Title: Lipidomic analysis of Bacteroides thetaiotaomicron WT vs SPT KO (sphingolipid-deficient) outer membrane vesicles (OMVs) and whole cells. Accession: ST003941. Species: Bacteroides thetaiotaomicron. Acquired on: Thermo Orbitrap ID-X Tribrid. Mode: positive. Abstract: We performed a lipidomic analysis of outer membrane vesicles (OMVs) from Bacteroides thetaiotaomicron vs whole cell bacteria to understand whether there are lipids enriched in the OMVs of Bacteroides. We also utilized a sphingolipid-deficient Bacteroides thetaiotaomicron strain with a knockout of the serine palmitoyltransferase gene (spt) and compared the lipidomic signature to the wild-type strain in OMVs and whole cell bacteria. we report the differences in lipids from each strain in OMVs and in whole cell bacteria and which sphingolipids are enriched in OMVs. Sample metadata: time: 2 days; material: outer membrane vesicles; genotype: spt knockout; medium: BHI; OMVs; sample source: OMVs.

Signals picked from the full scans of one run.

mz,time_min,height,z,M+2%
839.762,13.36,5.0e4,-,-
724.786,13.36,4.9e4,-,-
226.180,13.37,7.7e4,-,-
677.787,13.37,6.8e4,-,-
777.769,13.37,6.3e4,-,-
686.439,13.37,5.5e4,-,-
274.975,13.38,1.7e5,-,-
544.853,13.38,1.6e5,-,-
441.898,13.38,9.2e4,-,-
594.801,13.38,6.8e4,-,-
547.827,13.38,6.7e4,-,-
708.804,13.38,5.8e4,-,-
400.938,13.38,5.8e4,-,-
568.871,13.38,5.1e4,-,-
584.868,13.38,1.5e5,-,-
918.729,13.38,7.6e4,-,-
460.927,13.38,6.3e4,-,-
350.902,13.38,6.2e4,-,-
860.733,13.38,6.0e4,-,-
346.908,13.39,1.4e5,-,-
932.695,13.39,9.7e4,-,-
237.079,13.39,6.3e4,-,-
480.887,13.39,6.2e4,-,-
824.742,13.39,5.6e4,-,-
803.741,13.39,5.3e4,-,-
545.830,13.40,1.4e5,-,-
938.712,13.40,1.1e5,-,-
506.858,13.40,8.1e4,-,-
722.766,13.40,7.6e4,-,-
525.852,13.40,5.7e4,-,-
716.790,13.40,5.5e4,-,-
728.783,13.40,1.8e5,-,-
946.710,13.40,9.0e4,-,-
734.775,13.40,5.3e4,-,-
593.839,13.40,4.9e4,-,-
660.795,13.41,1.9e5,-,-
232.928,13.41,1.9e5,-,-
748.764,13.41,1.6e5,-,-
858.741,13.41,1.1e5,-,-
703.788,13.42,1.0e5,-,-
